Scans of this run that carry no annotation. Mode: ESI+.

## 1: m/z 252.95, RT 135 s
m/z (Th) & Height \\
102.99 & 43 \\
118.00 & 37 \\
136.95 & 47 \\
147.91 & 42 \\
151.01 & 38 \\
156.09 & 37 \\
168.92 & 32 \\
172.41 & 40 \\
173.93 & 40 \\
177.08 & 34 \\
177.40 & 33 \\
183.44 & 34 \\
185.42 & 38 \\
191.94 & 38 \\
194.91 & 45 \\
197.90 & 35 \\
198.93 & 77 \\
200.93 & 71 \\
200.95 & 44 \\
202.45 & 39 \\
203.90 & 39 \\
205.95 & 34 \\
210.44 & 48 \\
211.91 & 48 \\
213.93 & 37 \\
216.96 & 42 \\
222.99 & 41 \\
230.93 & 81 \\
231.93 & 35 \\
234.95 & 100 \\
235.94 & 74 \\
236.96 & 80 \\
239.94 & 36 \\
240.94 & 40 \\
248.95 & 35 \\
252.95 & 68 \\

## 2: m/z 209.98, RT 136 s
m/z (Th) & Height \\
88.95 & 28 \\
97.96 & 50 \\
106.96 & 73 \\
108.43 & 23 \\
110.07 & 22 \\
115.97 & 98 \\
116.47 & 46 \\
116.93 & 50 \\
120.95 & 21 \\
122.95 & 23 \\
124.98 & 79 \\
125.48 & 23 \\
125.98 & 26 \\
127.94 & 25 \\
128.95 & 27 \\
133.98 & 100 \\
134.94 & 46 \\
138.96 & 41 \\
140.96 & 59 \\
140.99 & 21 \\
141.96 & 23 \\
142.99 & 52 \\
150.95 & 23 \\
154.91 & 27 \\
154.96 & 25 \\
158.97 & 45 \\
159.03 & 29 \\
163.96 & 21 \\
168.92 & 20 \\
170.97 & 23 \\
174.97 & 23 \\
174.99 & 27 \\
176.98 & 98 \\
178.98 & 24 \\
194.91 & 24 \\
209.91 & 21 \\

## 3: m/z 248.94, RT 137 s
m/z (Th) & Height \\
116.93 & 56 \\
118.07 & 55 \\
118.94 & 36 \\
127.94 & 37 \\
135.00 & 37 \\
140.03 & 42 \\
144.96 & 41 \\
146.06 & 36 \\
146.91 & 37 \\
152.96 & 41 \\
158.93 & 45 \\
161.96 & 59 \\
162.94 & 36 \\
163.96 & 36 \\
164.99 & 42 \\
167.92 & 40 \\
169.92 & 43 \\
173.01 & 38 \\
173.93 & 47 \\
180.95 & 46 \\
182.94 & 54 \\
183.44 & 44 \\
185.95 & 40 \\
194.91 & 42 \\
194.92 & 49 \\
195.91 & 99 \\
199.93 & 57 \\
200.95 & 100 \\
203.08 & 36 \\
205.09 & 40 \\
211.91 & 55 \\
215.92 & 42 \\
218.94 & 42 \\
232.93 & 38 \\
236.94 & 51 \\
238.91 & 55 \\

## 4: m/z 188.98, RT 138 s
m/z (Th) & Height \\
97.97 & 45 \\
99.97 & 65 \\
109.08 & 81 \\
115.97 & 78 \\
118.97 & 88 \\
119.00 & 72 \\
121.98 & 64 \\
122.95 & 72 \\
124.99 & 93 \\
128.90 & 74 \\
128.95 & 68 \\
132.95 & 51 \\
134.94 & 83 \\
136.95 & 58 \\
137.98 & 72 \\
140.97 & 80 \\
152.95 & 72 \\
153.52 & 36 \\
154.95 & 45 \\
156.98 & 74 \\
157.45 & 70 \\
158.98 & 97 \\
159.97 & 58 \\
160.92 & 49 \\
165.49 & 81 \\
168.93 & 100 \\
170.96 & 72 \\
171.10 & 43 \\
176.90 & 80 \\
176.98 & 64 \\
177.98 & 80 \\
182.91 & 51 \\
188.98 & 39 \\

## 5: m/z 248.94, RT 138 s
m/z (Th) & Height \\
92.95 & 54 \\
97.96 & 57 \\
116.93 & 48 \\
118.07 & 47 \\
124.98 & 52 \\
137.96 & 53 \\
140.96 & 59 \\
152.95 & 52 \\
155.03 & 40 \\
158.93 & 45 \\
162.94 & 45 \\
163.97 & 64 \\
164.93 & 86 \\
168.93 & 50 \\
168.97 & 44 \\
170.91 & 59 \\
170.96 & 45 \\
172.02 & 42 \\
172.98 & 42 \\
182.93 & 90 \\
183.92 & 52 \\
188.98 & 41 \\
190.93 & 53 \\
191.95 & 53 \\
192.44 & 50 \\
194.91 & 89 \\
195.92 & 52 \\
199.93 & 46 \\
200.93 & 41 \\
200.95 & 100 \\
208.94 & 59 \\
229.08 & 52 \\
230.93 & 44 \\
231.93 & 42 \\
238.87 & 39 \\
248.94 & 73 \\

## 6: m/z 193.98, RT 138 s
m/z (Th) & Height \\
49.59 & 4 \\
100.96 & 42 \\
105.96 & 42 \\
105.98 & 27 \\
106.58 & 4 \\
116.93 & 47 \\
120.95 & 31 \\
122.95 & 43 \\
125.02 & 39 \\
125.47 & 44 \\
127.95 & 42 \\
134.94 & 100 \\
138.95 & 19 \\
140.96 & 32 \\
141.96 & 43 \\
146.97 & 43 \\
154.96 & 32 \\
156.96 & 26 \\
156.98 & 31 \\
158.97 & 44 \\
160.91 & 33 \\
161.04 & 16 \\
163.97 & 47 \\
168.93 & 35 \\
170.97 & 32 \\
176.90 & 43 \\
176.98 & 17 \\
182.94 & 41 \\
190.96 & 29 \\

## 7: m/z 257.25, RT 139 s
m/z (Th) & Height \\
97.96 & 30 \\
103.08 & 30 \\
133.98 & 100 \\
134.94 & 32 \\
135.94 & 28 \\
136.07 & 29 \\
142.98 & 36 \\
158.93 & 79 \\
161.96 & 25 \\
165.02 & 25 \\
181.41 & 33 \\
183.91 & 40 \\
185.14 & 27 \\
188.05 & 26 \\
194.91 & 27 \\
195.92 & 36 \\
195.95 & 30 \\
198.93 & 27 \\
199.42 & 33 \\
199.92 & 25 \\
200.42 & 27 \\
200.93 & 77 \\
205.43 & 34 \\
209.93 & 35 \\
216.94 & 58 \\
218.94 & 30 \\
223.44 & 28 \\
232.96 & 26 \\
234.94 & 47 \\
236.95 & 65 \\
237.96 & 26 \\
238.96 & 27 \\
239.93 & 28 \\
252.96 & 26 \\
253.96 & 36 \\
254.95 & 80 \\

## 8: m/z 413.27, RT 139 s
m/z (Th) & Height \\
196.90 & 32 \\
219.04 & 37 \\
231.44 & 36 \\
250.94 & 34 \\
260.92 & 37 \\
271.54 & 37 \\
287.60 & 33 \\
288.86 & 31 \\
295.86 & 38 \\
299.92 & 39 \\
302.32 & 34 \\
308.92 & 36 \\
310.92 & 62 \\
311.38 & 43 \\
313.21 & 36 \\
313.89 & 39 \\
316.85 & 47 \\
323.22 & 34 \\
323.25 & 63 \\
326.86 & 43 \\
327.93 & 34 \\
328.90 & 42 \\
330.85 & 32 \\
331.91 & 34 \\
335.37 & 34 \\
337.87 & 35 \\
338.39 & 49 \\
339.87 & 42 \\
358.86 & 33 \\
359.86 & 37 \\
360.86 & 32 \\
364.87 & 35 \\
368.89 & 100 \\
386.36 & 34 \\
386.89 & 32 \\
397.20 & 32 \\

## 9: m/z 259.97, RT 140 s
m/z (Th) & Height \\
101.95 & 29 \\
104.90 & 31 \\
108.96 & 42 \\
124.97 & 52 \\
127.94 & 31 \\
133.98 & 63 \\
142.98 & 33 \\
146.95 & 30 \\
155.13 & 36 \\
157.44 & 39 \\
158.93 & 35 \\
163.96 & 37 \\
167.01 & 28 \\
172.97 & 36 \\
174.96 & 29 \\
181.02 & 28 \\
183.95 & 39 \\
185.04 & 55 \\
187.94 & 33 \\
190.45 & 30 \\
192.96 & 32 \\
194.91 & 54 \\
198.92 & 56 \\
200.93 & 100 \\
200.95 & 70 \\
201.00 & 28 \\
207.71 & 29 \\
209.43 & 29 \\
213.94 & 33 \\
218.94 & 51 \\
230.93 & 32 \\
231.94 & 29 \\
236.95 & 59 \\
237.95 & 38 \\
252.96 & 70 \\
254.96 & 29 \\

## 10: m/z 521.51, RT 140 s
m/z (Th) & Height \\
274.93 & 62 \\
313.21 & 49 \\
320.89 & 47 \\
331.89 & 54 \\
339.48 & 43 \\
340.87 & 45 \\
386.40 & 46 \\
386.86 & 55 \\
395.49 & 88 \\
407.83 & 47 \\
408.85 & 50 \\
414.86 & 47 \\
417.84 & 51 \\
423.15 & 43 \\
424.48 & 48 \\
424.97 & 42 \\
426.83 & 45 \\
428.85 & 57 \\
430.84 & 41 \\
433.48 & 64 \\
434.83 & 41 \\
437.51 & 43 \\
440.68 & 53 \\
442.32 & 44 \\
443.95 & 57 \\
444.84 & 41 \\
448.85 & 52 \\
452.01 & 46 \\
463.40 & 42 \\
480.50 & 68 \\
491.82 & 55 \\
498.51 & 100 \\
501.82 & 45 \\
503.48 & 42 \\
507.51 & 43 \\
508.02 & 53 \\

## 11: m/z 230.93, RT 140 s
m/z (Th) & Height \\
88.96 & 42 \\
96.93 & 35 \\
97.99 & 98 \\
115.97 & 50 \\
120.98 & 36 \\
124.98 & 39 \\
132.90 & 44 \\
133.06 & 39 \\
139.97 & 37 \\
140.93 & 49 \\
144.00 & 35 \\
146.92 & 50 \\
155.92 & 41 \\
156.42 & 46 \\
157.02 & 59 \\
158.93 & 35 \\
159.98 & 46 \\
166.96 & 55 \\
168.92 & 83 \\
170.44 & 60 \\
172.91 & 56 \\
176.94 & 42 \\
178.92 & 53 \\
182.94 & 49 \\
182.98 & 36 \\
191.94 & 50 \\
194.91 & 68 \\
200.95 & 100 \\
202.92 & 46 \\
204.91 & 36 \\
204.95 & 35 \\
207.93 & 42 \\
210.98 & 40 \\
213.92 & 61 \\
220.88 & 40 \\
230.93 & 42 \\

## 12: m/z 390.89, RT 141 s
m/z (Th) & Height \\
101.95 & 31 \\
110.07 & 28 \\
121.03 & 31 \\
149.02 & 100 \\
150.02 & 30 \\
211.12 & 30 \\
215.94 & 28 \\
222.92 & 32 \\
226.56 & 31 \\
230.93 & 33 \\
232.94 & 34 \\
242.87 & 36 \\
255.89 & 29 \\
261.42 & 31 \\
276.87 & 40 \\
276.91 & 58 \\
277.91 & 28 \\
294.57 & 35 \\
294.90 & 32 \\
297.49 & 45 \\
299.89 & 34 \\
305.98 & 30 \\
310.91 & 32 \\
320.89 & 35 \\
324.35 & 30 \\
326.38 & 44 \\
329.38 & 34 \\
331.91 & 40 \\
332.87 & 37 \\
335.37 & 35 \\
344.35 & 38 \\
350.88 & 29 \\
357.86 & 32 \\
359.88 & 37 \\
372.90 & 33 \\
382.24 & 30 \\

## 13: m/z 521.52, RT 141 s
m/z (Th) & Height \\
60.46 & 44 \\
337.89 & 47 \\
366.65 & 46 \\
368.48 & 36 \\
372.81 & 42 \\
375.88 & 38 \\
382.90 & 37 \\
388.89 & 32 \\
395.49 & 100 \\
403.21 & 49 \\
403.95 & 48 \\
409.51 & 35 \\
413.51 & 53 \\
414.87 & 55 \\
418.87 & 37 \\
421.99 & 33 \\
424.49 & 33 \\
424.99 & 53 \\
432.48 & 39 \\
433.50 & 40 \\
442.49 & 49 \\
446.86 & 41 \\
453.02 & 45 \\
455.87 & 33 \\
461.31 & 33 \\
472.71 & 41 \\
473.25 & 40 \\
474.83 & 41 \\
480.49 & 39 \\
480.99 & 38 \\
481.33 & 33 \\
481.49 & 39 \\
498.50 & 59 \\
499.01 & 34 \\
507.50 & 57 \\
508.02 & 71 \\

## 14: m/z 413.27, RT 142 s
m/z (Th) & Height \\
107.09 & 39 \\
138.06 & 39 \\
193.02 & 37 \\
246.02 & 45 \\
265.73 & 40 \\
266.01 & 40 \\
266.96 & 37 \\
268.97 & 34 \\
276.90 & 38 \\
280.39 & 41 \\
284.88 & 39 \\
292.92 & 38 \\
295.20 & 39 \\
296.91 & 38 \\
299.82 & 37 \\
311.82 & 48 \\
313.36 & 47 \\
314.21 & 35 \\
320.89 & 45 \\
323.24 & 39 \\
328.94 & 41 \\
331.22 & 44 \\
331.84 & 43 \\
332.87 & 90 \\
334.86 & 85 \\
338.38 & 44 \\
338.91 & 43 \\
350.90 & 37 \\
352.88 & 100 \\
354.20 & 47 \\
365.86 & 36 \\
370.89 & 50 \\
371.87 & 40 \\
372.89 & 35 \\
388.18 & 47 \\
390.90 & 37 \\

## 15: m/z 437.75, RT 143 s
m/z (Th) & Height \\
126.06 & 19 \\
127.08 & 33 \\
155.09 & 100 \\
212.91 & 20 \\
252.14 & 20 \\
261.89 & 20 \\
276.89 & 26 \\
283.19 & 23 \\
291.87 & 21 \\
305.86 & 28 \\
307.90 & 21 \\
309.42 & 19 \\
311.85 & 20 \\
312.19 & 24 \\
313.12 & 30 \\
313.20 & 22 \\
313.26 & 23 \\
315.00 & 20 \\
328.38 & 22 \\
329.90 & 44 \\
330.89 & 22 \\
331.21 & 20 \\
331.41 & 21 \\
337.81 & 21 \\
339.42 & 22 \\
339.85 & 19 \\
345.90 & 24 \\
358.87 & 22 \\
359.88 & 30 \\
360.38 & 25 \\
361.71 & 26 \\
372.83 & 20 \\
381.24 & 24 \\
393.89 & 23 \\
397.36 & 20 \\
420.22 & 22 \\

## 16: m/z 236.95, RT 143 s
m/z (Th) & Height \\
97.99 & 43 \\
101.95 & 45 \\
122.97 & 55 \\
134.94 & 44 \\
135.94 & 45 \\
148.46 & 56 \\
148.94 & 41 \\
153.43 & 64 \\
153.95 & 44 \\
155.92 & 59 \\
156.98 & 41 \\
160.01 & 60 \\
161.96 & 41 \\
162.91 & 40 \\
163.90 & 46 \\
165.91 & 40 \\
165.92 & 42 \\
174.93 & 45 \\
182.91 & 42 \\
186.94 & 45 \\
191.95 & 58 \\
192.45 & 65 \\
197.93 & 50 \\
198.93 & 77 \\
200.93 & 100 \\
200.95 & 46 \\
201.95 & 57 \\
210.46 & 40 \\
210.95 & 73 \\
214.99 & 61 \\
218.95 & 98 \\
219.93 & 46 \\
223.45 & 43 \\
234.94 & 49 \\
234.96 & 51 \\
236.95 & 91 \\

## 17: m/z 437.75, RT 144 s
m/z (Th) & Height \\
98.06 & 25 \\
127.09 & 100 \\
145.95 & 29 \\
147.08 & 25 \\
155.08 & 69 \\
156.09 & 38 \\
195.12 & 26 \\
252.14 & 38 \\
262.37 & 23 \\
265.61 & 23 \\
266.95 & 24 \\
279.88 & 25 \\
298.86 & 24 \\
300.87 & 24 \\
303.38 & 23 \\
303.89 & 28 \\
308.94 & 24 \\
313.68 & 24 \\
320.19 & 24 \\
320.88 & 23 \\
326.89 & 25 \\
328.88 & 25 \\
339.86 & 26 \\
349.19 & 25 \\
355.38 & 26 \\
360.87 & 25 \\
361.21 & 28 \\
376.62 & 26 \\
380.24 & 42 \\
381.84 & 30 \\
383.85 & 23 \\
390.88 & 25 \\
409.24 & 31 \\
418.86 & 29 \\
433.30 & 23 \\
437.87 & 25 \\

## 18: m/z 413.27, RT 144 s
m/z (Th) & Height \\
103.95 & 39 \\
235.94 & 39 \\
243.87 & 37 \\
256.90 & 42 \\
264.41 & 37 \\
264.95 & 45 \\
273.88 & 41 \\
274.03 & 39 \\
274.90 & 59 \\
276.90 & 43 \\
276.96 & 37 \\
283.75 & 39 \\
285.09 & 39 \\
291.06 & 35 \\
297.23 & 39 \\
309.57 & 35 \\
315.39 & 35 \\
316.85 & 61 \\
329.89 & 42 \\
332.85 & 38 \\
333.87 & 38 \\
337.40 & 58 \\
341.37 & 35 \\
342.89 & 37 \\
344.40 & 48 \\
348.62 & 38 \\
350.87 & 50 \\
351.37 & 37 \\
354.87 & 49 \\
368.88 & 59 \\
369.88 & 39 \\
370.89 & 100 \\
373.34 & 39 \\
374.64 & 41 \\
374.85 & 36 \\
390.36 & 37 \\

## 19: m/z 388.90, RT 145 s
m/z (Th) & Height \\
149.02 & 81 \\
187.11 & 49 \\
203.14 & 49 \\
208.08 & 48 \\
215.95 & 49 \\
233.96 & 54 \\
242.91 & 65 \\
255.85 & 83 \\
255.93 & 62 \\
261.91 & 53 \\
263.88 & 58 \\
269.92 & 60 \\
272.88 & 56 \\
274.35 & 52 \\
276.89 & 52 \\
291.39 & 54 \\
292.92 & 54 \\
294.91 & 87 \\
295.11 & 60 \\
299.84 & 69 \\
304.03 & 49 \\
318.85 & 54 \\
318.93 & 50 \\
319.11 & 51 \\
323.38 & 60 \\
326.87 & 57 \\
328.89 & 73 \\
336.89 & 57 \\
344.38 & 58 \\
350.88 & 52 \\
351.45 & 62 \\
352.88 & 100 \\
366.87 & 49 \\
370.89 & 79 \\
371.88 & 74 \\
371.91 & 49 \\

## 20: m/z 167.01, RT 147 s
m/z (Th) & Height \\
89.45 & 52 \\
97.96 & 57 \\
99.59 & 32 \\
104.01 & 54 \\
107.96 & 70 \\
116.93 & 100 \\
116.97 & 69 \\
117.47 & 56 \\
125.15 & 18 \\
134.57 & 40 \\
134.78 & 26 \\
134.94 & 25 \\
134.98 & 54 \\
135.04 & 20 \\
135.94 & 47 \\
136.48 & 48 \\
137.90 & 37 \\
138.93 & 45 \\
146.97 & 33 \\
152.95 & 45 \\
155.96 & 21 \\
156.97 & 44 \\
158.96 & 45 \\
164.96 & 50 \\

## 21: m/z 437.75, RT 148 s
m/z (Th) & Height \\
127.09 & 66 \\
128.09 & 13 \\
129.10 & 10 \\
130.05 & 14 \\
155.08 & 100 \\
156.09 & 14 \\
186.12 & 14 \\
195.12 & 19 \\
244.13 & 39 \\
244.92 & 15 \\
252.14 & 26 \\
263.65 & 10 \\
264.15 & 15 \\
283.18 & 12 \\
284.19 & 16 \\
312.18 & 28 \\
312.69 & 11 \\
313.21 & 14 \\
321.91 & 11 \\
326.18 & 10 \\
334.87 & 12 \\
345.90 & 10 \\
355.43 & 10 \\
355.56 & 14 \\
360.71 & 30 \\
361.70 & 10 \\
363.51 & 11 \\
366.89 & 10 \\
378.88 & 10 \\
380.24 & 16 \\
384.37 & 10 \\
388.98 & 11 \\
394.52 & 11 \\
398.85 & 10 \\
409.23 & 10 \\
429.24 & 10 \\

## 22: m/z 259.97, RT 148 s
m/z (Th) & Height \\
97.96 & 35 \\
103.06 & 24 \\
106.96 & 60 \\
110.07 & 28 \\
115.97 & 29 \\
116.94 & 25 \\
124.97 & 25 \\
133.98 & 31 \\
134.48 & 27 \\
134.94 & 31 \\
138.99 & 26 \\
142.99 & 33 \\
172.97 & 56 \\
177.90 & 24 \\
184.94 & 25 \\
185.13 & 29 \\
188.93 & 26 \\
191.07 & 27 \\
192.45 & 31 \\
199.93 & 26 \\
200.00 & 31 \\
200.93 & 74 \\
211.08 & 29 \\
212.93 & 38 \\
216.93 & 29 \\
218.94 & 100 \\
230.93 & 33 \\
234.95 & 45 \\
236.95 & 84 \\
237.95 & 58 \\
238.96 & 42 \\
240.41 & 28 \\
240.44 & 28 \\
250.44 & 26 \\
252.95 & 32 \\
254.96 & 29 \\

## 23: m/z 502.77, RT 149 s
m/z (Th) & Height \\
155.09 & 100 \\
214.14 & 42 \\
250.10 & 44 \\
327.88 & 43 \\
333.19 & 52 \\
341.19 & 74 \\
342.18 & 43 \\
366.60 & 45 \\
370.88 & 40 \\
374.23 & 41 \\
381.21 & 46 \\
381.72 & 45 \\
386.35 & 56 \\
388.85 & 49 \\
390.92 & 41 \\
406.86 & 40 \\
409.24 & 41 \\
414.83 & 57 \\
417.85 & 43 \\
421.22 & 43 \\
424.20 & 64 \\
435.85 & 48 \\
438.23 & 42 \\
443.17 & 52 \\
446.21 & 41 \\
447.99 & 46 \\
456.73 & 47 \\
460.85 & 51 \\
461.21 & 44 \\
480.00 & 49 \\
480.70 & 43 \\
489.22 & 48 \\
492.22 & 45 \\
500.57 & 51 \\
500.90 & 41 \\
502.78 & 46 \\

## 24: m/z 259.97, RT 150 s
m/z (Th) & Height \\
97.95 & 31 \\
97.99 & 35 \\
106.98 & 31 \\
107.46 & 28 \\
124.98 & 59 \\
125.98 & 31 \\
129.10 & 28 \\
133.98 & 87 \\
134.98 & 28 \\
143.49 & 29 \\
144.49 & 29 \\
145.96 & 30 \\
152.93 & 29 \\
163.01 & 25 \\
164.46 & 25 \\
166.94 & 28 \\
170.07 & 27 \\
172.97 & 28 \\
173.40 & 32 \\
181.93 & 29 \\
191.49 & 27 \\
195.92 & 27 \\
198.92 & 44 \\
199.12 & 25 \\
200.93 & 39 \\
211.99 & 33 \\
212.92 & 25 \\
214.92 & 28 \\
218.94 & 45 \\
219.94 & 25 \\
220.94 & 27 \\
233.96 & 28 \\
236.95 & 100 \\
237.94 & 27 \\
252.94 & 27 \\
256.98 & 25 \\

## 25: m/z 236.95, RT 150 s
m/z (Th) & Height \\
98.99 & 45 \\
105.03 & 52 \\
125.94 & 42 \\
128.99 & 52 \\
143.99 & 46 \\
149.01 & 49 \\
162.94 & 42 \\
164.92 & 41 \\
170.97 & 100 \\
173.93 & 59 \\
174.94 & 53 \\
177.13 & 56 \\
178.91 & 55 \\
182.94 & 46 \\
184.45 & 42 \\
184.94 & 63 \\
191.94 & 51 \\
192.44 & 45 \\
194.00 & 42 \\
197.11 & 53 \\
198.94 & 90 \\
200.93 & 82 \\
200.95 & 41 \\
201.04 & 43 \\
201.93 & 43 \\
203.92 & 48 \\
203.94 & 40 \\
213.92 & 51 \\
216.94 & 68 \\
218.94 & 75 \\
218.98 & 45 \\
219.94 & 43 \\
220.93 & 50 \\
225.02 & 46 \\
234.95 & 79 \\
236.95 & 87 \\

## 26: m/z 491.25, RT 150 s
m/z (Th) & Height \\
84.05 & 42 \\
185.44 & 49 \\
186.13 & 42 \\
197.11 & 69 \\
197.62 & 51 \\
212.14 & 47 \\
214.93 & 44 \\
241.94 & 47 \\
248.63 & 47 \\
249.14 & 45 \\
267.11 & 45 \\
275.14 & 100 \\
288.65 & 80 \\
297.17 & 42 \\
318.65 & 47 \\
332.70 & 45 \\
345.69 & 47 \\
346.20 & 47 \\
366.87 & 45 \\
370.23 & 42 \\
387.16 & 44 \\
389.30 & 42 \\
399.18 & 51 \\
418.61 & 44 \\
421.87 & 49 \\
423.41 & 47 \\
423.87 & 51 \\
426.84 & 42 \\
434.17 & 44 \\
439.24 & 42 \\
445.84 & 42 \\
450.05 & 64 \\
456.23 & 42 \\
462.23 & 53 \\
464.82 & 53 \\
488.74 & 43 \\

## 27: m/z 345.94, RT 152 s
m/z (Th) & Height \\
110.07 & 15 \\
112.09 & 16 \\
113.08 & 16 \\
127.09 & 100 \\
127.30 & 16 \\
129.10 & 16 \\
130.05 & 15 \\
130.12 & 15 \\
155.08 & 32 \\
175.12 & 27 \\
185.11 & 25 \\
191.12 & 16 \\
204.08 & 16 \\
212.15 & 20 \\
213.13 & 18 \\
214.15 & 15 \\
224.13 & 15 \\
230.92 & 18 \\
234.36 & 16 \\
237.14 & 16 \\
245.12 & 27 \\
250.08 & 16 \\
252.11 & 23 \\
254.16 & 24 \\
255.17 & 17 \\
260.14 & 22 \\
284.86 & 16 \\
287.12 & 16 \\
287.47 & 17 \\
311.70 & 24 \\
322.52 & 16 \\
323.70 & 18 \\
331.72 & 19 \\
331.79 & 16 \\
332.54 & 15 \\
335.15 & 35 \\

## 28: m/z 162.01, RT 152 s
m/z (Th) & Height \\
97.96 & 53 \\
97.99 & 47 \\
101.95 & 26 \\
102.00 & 5 \\
104.05 & 19 \\
106.96 & 88 \\
107.46 & 7 \\
115.06 & 28 \\
115.97 & 91 \\
116.47 & 35 \\
116.93 & 29 \\
117.93 & 34 \\
118.95 & 31 \\
120.08 & 23 \\
120.94 & 15 \\
124.98 & 49 \\
125.93 & 7 \\
126.18 & 7 \\
133.98 & 100 \\
134.02 & 25 \\
134.05 & 11 \\
134.48 & 33 \\
134.94 & 45 \\
135.10 & 22 \\
136.48 & 32 \\
138.95 & 27 \\
140.03 & 35 \\
142.99 & 70 \\
152.96 & 29 \\
154.97 & 34 \\
156.96 & 46 \\

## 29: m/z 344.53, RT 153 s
m/z (Th) & Height \\
110.07 & 43 \\
124.08 & 33 \\
127.09 & 75 \\
155.08 & 80 \\
163.08 & 35 \\
217.93 & 40 \\
237.14 & 43 \\
244.07 & 35 \\
244.13 & 37 \\
245.12 & 96 \\
251.46 & 41 \\
252.96 & 41 \\
254.16 & 100 \\
255.93 & 35 \\
258.90 & 34 \\
261.92 & 40 \\
264.92 & 35 \\
269.93 & 34 \\
276.90 & 39 \\
277.91 & 34 \\
281.11 & 39 \\
281.91 & 38 \\
283.18 & 71 \\
286.93 & 31 \\
291.41 & 40 \\
296.93 & 36 \\
306.63 & 42 \\
306.90 & 37 \\
309.19 & 57 \\
309.22 & 32 \\
311.69 & 38 \\
314.93 & 42 \\
317.20 & 36 \\
328.22 & 54 \\
334.21 & 33 \\
335.15 & 36 \\

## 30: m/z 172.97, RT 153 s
m/z (Th) & Height \\
88.96 & 21 \\
88.97 & 34 \\
89.95 & 27 \\
90.91 & 20 \\
97.96 & 46 \\
106.96 & 50 \\
107.97 & 25 \\
109.99 & 27 \\
114.94 & 26 \\
115.97 & 28 \\
116.93 & 37 \\
124.97 & 25 \\
126.13 & 22 \\
131.16 & 18 \\
131.95 & 25 \\
132.00 & 48 \\
133.98 & 84 \\
134.48 & 23 \\
134.94 & 49 \\
134.98 & 32 \\
135.94 & 22 \\
136.94 & 22 \\
138.95 & 84 \\
142.99 & 45 \\
143.49 & 56 \\
143.99 & 35 \\
145.95 & 32 \\
146.96 & 26 \\
147.97 & 38 \\
150.02 & 55 \\
152.96 & 25 \\
154.96 & 22 \\
156.96 & 100 \\
163.97 & 26 \\
170.96 & 22 \\
172.97 & 28 \\

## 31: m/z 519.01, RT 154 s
m/z (Th) & Height \\
157.10 & 89 \\
195.10 & 57 \\
212.11 & 58 \\
279.63 & 56 \\
312.47 & 56 \\
328.96 & 55 \\
340.08 & 56 \\
362.20 & 51 \\
386.48 & 52 \\
386.56 & 63 \\
388.90 & 66 \\
395.50 & 75 \\
395.79 & 61 \\
397.83 & 62 \\
410.35 & 56 \\
424.99 & 62 \\
429.83 & 58 \\
433.79 & 59 \\
442.01 & 70 \\
442.96 & 70 \\
442.99 & 55 \\
445.96 & 59 \\
449.02 & 55 \\
451.99 & 61 \\
452.63 & 62 \\
454.14 & 60 \\
459.61 & 54 \\
480.50 & 57 \\
490.74 & 56 \\
495.71 & 55 \\
507.51 & 100 \\
508.77 & 54 \\
510.77 & 64 \\
511.95 & 66 \\
512.27 & 53 \\
519.28 & 59 \\

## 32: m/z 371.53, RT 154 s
m/z (Th) & Height \\
127.09 & 48 \\
129.10 & 50 \\
130.05 & 52 \\
155.08 & 53 \\
166.10 & 58 \\
175.12 & 72 \\
180.95 & 100 \\
216.98 & 63 \\
219.07 & 71 \\
224.97 & 48 \\
230.11 & 51 \\
235.41 & 50 \\
255.09 & 49 \\
257.11 & 65 \\
259.12 & 63 \\
270.94 & 54 \\
290.49 & 48 \\
290.90 & 60 \\
291.92 & 48 \\
300.90 & 99 \\
306.51 & 55 \\
307.51 & 50 \\
308.94 & 52 \\
311.70 & 88 \\
312.17 & 53 \\
318.50 & 48 \\
320.86 & 56 \\
322.21 & 50 \\
337.89 & 50 \\
339.88 & 51 \\
346.86 & 49 \\
349.89 & 55 \\
352.20 & 49 \\
354.89 & 51 \\
368.89 & 57 \\
369.90 & 50 \\

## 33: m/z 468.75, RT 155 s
m/z (Th) & Height \\
98.06 & 52 \\
167.12 & 44 \\
195.11 & 35 \\
239.14 & 20 \\
252.16 & 19 \\
253.05 & 18 \\
303.50 & 20 \\
318.51 & 23 \\
321.91 & 19 \\
323.18 & 50 \\
323.67 & 18 \\
332.42 & 20 \\
340.21 & 19 \\
352.88 & 35 \\
353.87 & 21 \\
361.89 & 21 \\
366.01 & 20 \\
369.54 & 22 \\
370.89 & 28 \\
371.22 & 19 \\
371.70 & 100 \\
372.20 & 48 \\
372.29 & 20 \\
380.21 & 21 \\
385.15 & 20 \\
388.89 & 33 \\
390.89 & 45 \\
401.86 & 21 \\
405.82 & 19 \\
407.63 & 20 \\
413.26 & 41 \\
420.23 & 96 \\
421.55 & 19 \\
428.74 & 22 \\
437.78 & 20 \\
461.20 & 21 \\

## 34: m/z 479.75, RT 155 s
m/z (Th) & Height \\
99.09 & 36 \\
120.08 & 34 \\
126.06 & 35 \\
127.09 & 94 \\
129.10 & 71 \\
155.08 & 47 \\
230.89 & 34 \\
252.14 & 43 \\
261.14 & 33 \\
273.05 & 33 \\
310.69 & 36 \\
311.18 & 33 \\
318.18 & 31 \\
331.17 & 47 \\
343.88 & 33 \\
348.89 & 32 \\
368.89 & 37 \\
369.52 & 39 \\
371.71 & 32 \\
374.23 & 31 \\
375.17 & 42 \\
380.22 & 71 \\
383.67 & 31 \\
396.77 & 39 \\
400.85 & 31 \\
403.40 & 35 \\
403.82 & 40 \\
416.92 & 41 \\
423.89 & 44 \\
424.83 & 34 \\
434.87 & 39 \\
450.88 & 36 \\
457.18 & 32 \\
471.74 & 31 \\
476.75 & 33 \\
479.74 & 100 \\

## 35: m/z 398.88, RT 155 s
m/z (Th) & Height \\
123.06 & 36 \\
127.09 & 100 \\
129.11 & 43 \\
155.08 & 61 \\
195.11 & 76 \\
226.11 & 36 \\
252.19 & 37 \\
262.41 & 43 \\
264.12 & 39 \\
275.90 & 38 \\
284.21 & 40 \\
290.42 & 39 \\
300.40 & 36 \\
307.07 & 39 \\
311.89 & 38 \\
314.89 & 43 \\
318.50 & 46 \\
319.06 & 38 \\
320.98 & 36 \\
327.89 & 44 \\
336.52 & 40 \\
337.53 & 41 \\
338.50 & 41 \\
338.88 & 50 \\
339.16 & 40 \\
339.46 & 40 \\
341.12 & 38 \\
344.77 & 43 \\
353.89 & 37 \\
354.89 & 42 \\
355.14 & 43 \\
356.67 & 41 \\
359.91 & 39 \\
366.19 & 36 \\
368.87 & 38 \\
374.70 & 70 \\

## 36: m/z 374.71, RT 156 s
m/z (Th) & Height \\
59.78 & 31 \\
125.07 & 24 \\
127.09 & 100 \\
129.10 & 36 \\
143.08 & 25 \\
155.08 & 42 \\
193.05 & 25 \\
194.13 & 27 \\
208.44 & 26 \\
213.15 & 27 \\
237.79 & 24 \\
254.16 & 40 \\
256.11 & 33 \\
258.88 & 24 \\
276.89 & 26 \\
289.50 & 26 \\
290.90 & 46 \\
293.69 & 24 \\
294.90 & 39 \\
297.32 & 29 \\
297.44 & 27 \\
307.44 & 33 \\
308.15 & 33 \\
324.12 & 29 \\
325.05 & 26 \\
328.45 & 24 \\
330.94 & 25 \\
335.86 & 27 \\
337.65 & 28 \\
338.88 & 30 \\
339.54 & 27 \\
341.19 & 54 \\
351.04 & 28 \\
354.88 & 31 \\
356.89 & 30 \\
374.91 & 32 \\

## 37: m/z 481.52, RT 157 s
m/z (Th) & Height \\
98.06 & 30 \\
116.07 & 34 \\
127.09 & 100 \\
184.11 & 28 \\
202.14 & 34 \\
244.13 & 33 \\
257.15 & 31 \\
288.95 & 29 \\
300.17 & 31 \\
313.20 & 29 \\
323.16 & 31 \\
323.68 & 28 \\
330.49 & 35 \\
334.16 & 34 \\
338.21 & 35 \\
342.88 & 37 \\
346.60 & 28 \\
352.16 & 44 \\
354.90 & 32 \\
360.70 & 38 \\
366.23 & 28 \\
367.56 & 44 \\
371.71 & 33 \\
382.68 & 35 \\
383.15 & 32 \\
386.84 & 29 \\
392.85 & 33 \\
407.37 & 39 \\
424.54 & 45 \\
428.75 & 39 \\
431.43 & 31 \\
436.97 & 31 \\
437.34 & 30 \\
444.16 & 32 \\
462.58 & 34 \\
477.77 & 33 \\

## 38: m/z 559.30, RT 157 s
m/z (Th) & Height \\
127.09 & 81 \\
155.08 & 100 \\
167.12 & 43 \\
195.11 & 36 \\
216.09 & 35 \\
244.12 & 41 \\
328.20 & 39 \\
338.68 & 35 \\
343.16 & 41 \\
351.67 & 81 \\
367.87 & 41 \\
388.90 & 62 \\
390.22 & 38 \\
392.84 & 36 \\
400.70 & 64 \\
410.72 & 43 \\
432.76 & 51 \\
434.73 & 35 \\
435.48 & 45 \\
462.11 & 44 \\
466.81 & 36 \\
487.27 & 79 \\
487.77 & 33 \\
488.28 & 37 \\
488.78 & 50 \\
489.26 & 43 \\
491.21 & 42 \\
505.60 & 47 \\
509.99 & 35 \\
516.74 & 44 \\
541.97 & 44 \\
548.28 & 39 \\
550.80 & 58 \\
556.79 & 42 \\
558.97 & 34 \\
559.29 & 76 \\

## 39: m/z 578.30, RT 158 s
m/z (Th) & Height \\
120.05 & 18 \\
127.09 & 100 \\
155.08 & 55 \\
205.10 & 20 \\
239.10 & 17 \\
252.14 & 21 \\
264.10 & 21 \\
323.21 & 18 \\
333.20 & 21 \\
367.13 & 16 \\
368.88 & 16 \\
376.36 & 19 \\
382.23 & 16 \\
382.69 & 16 \\
400.45 & 17 \\
413.12 & 18 \\
429.27 & 19 \\
438.73 & 20 \\
450.82 & 21 \\
454.83 & 16 \\
463.49 & 18 \\
467.18 & 16 \\
470.25 & 17 \\
475.82 & 17 \\
483.82 & 18 \\
487.27 & 52 \\
487.78 & 33 \\
488.27 & 20 \\
488.79 & 19 \\
518.20 & 17 \\
543.16 & 16 \\
560.35 & 25 \\
570.26 & 16 \\
573.59 & 17 \\
578.29 & 18 \\
578.65 & 20 \\

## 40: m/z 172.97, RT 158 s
m/z (Th) & Height \\
88.95 & 19 \\
97.99 & 21 \\
107.00 & 12 \\
111.95 & 13 \\
112.05 & 17 \\
113.97 & 15 \\
116.93 & 56 \\
118.92 & 18 \\
118.94 & 17 \\
120.93 & 40 \\
121.03 & 16 \\
121.92 & 24 \\
124.98 & 58 \\
128.02 & 21 \\
132.09 & 6 \\
133.47 & 14 \\
133.98 & 73 \\
134.18 & 15 \\
134.77 & 6 \\
134.94 & 42 \\
135.20 & 16 \\
135.94 & 20 \\
138.77 & 11 \\
138.95 & 53 \\
142.99 & 45 \\
148.98 & 10 \\
149.59 & 11 \\
150.02 & 19 \\
152.95 & 55 \\
153.95 & 23 \\
154.95 & 22 \\
156.97 & 100 \\
158.10 & 13 \\
163.96 & 45 \\
164.96 & 22 \\
170.96 & 20 \\

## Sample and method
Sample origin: Homo sapiens
Acquired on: maXis
Extract: ethyl acetate then methanol
Method: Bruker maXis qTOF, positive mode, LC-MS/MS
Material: sputum
Clinical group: cystic fibrosis
Title: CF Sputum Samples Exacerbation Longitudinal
